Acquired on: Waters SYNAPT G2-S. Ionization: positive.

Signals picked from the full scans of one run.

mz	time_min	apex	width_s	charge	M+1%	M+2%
411.015	0.43	6.2e2	1	-	-	-
411.015	0.55	6.4e2	2	2	48	-
113.963	0.55	5.3e2	2	-	-	-
84.959	0.70	6.0e2	6	-	-	-
214.915	0.99	6.6e2	2	-	-	-
131.929	0.99	2.0e3	4	-	-	-
133.927	0.99	7.5e2	4	-	-	-
141.958	0.99	1.4e3	3	-	-	-
98.961	0.99	8.6e2	2	-	-	-
214.913	0.99	6.7e2	3	-	-	-
97.968	1.00	1.8e3	4	-	-	-
113.963	1.00	2.5e3	4	-	-	-
96.960	1.00	1.5e3	4	-	-	-
84.959	1.00	1.3e3	4	-	-	-
230.887	1.00	9.9e2	2	-	-	-
137.987	1.00	7.5e2	3	-	-	-
72.937	1.00	6.5e2	3	-	-	-
246.860	1.00	5.7e2	2	-	-	-
411.016	1.05	5.3e2	1	1	20	-
90.976	1.09	1.0e3	2	-	-	-
216.920	1.09	5.5e2	2	-	-	-
226.949	1.09	1.7e3	1	-	-	-
288.918	1.09	7.8e2	1	-	-	-
158.963	1.09	6.9e2	3	-	-	-
411.017	1.16	7.1e2	2	2	43	-
102.127	1.17	1.3e3	4	-	-	-
411.015	1.29	5.8e2	1	2	34	-
411.014	1.31	6.4e2	1	1	30	-
113.963	1.37	5.8e2	5	-	-	-
84.959	1.39	7.4e2	3	-	-	-
411.015	1.44	8.3e2	2	-	-	-
130.064	1.51	2.0e4	3	1	10	1
411.016	1.57	9.7e2	5	2	33	-
113.963	1.58	5.9e2	2	-	-	-
411.016	2.03	8.8e2	1	-	-	-
84.959	2.03	7.8e2	8	-	-	-
411.019	2.05	5.5e2	1	2	55	-
84.959	2.14	8.1e2	5	-	-	-
113.963	2.14	5.5e2	3	-	-	-
411.015	2.17	7.8e2	2	-	-	-
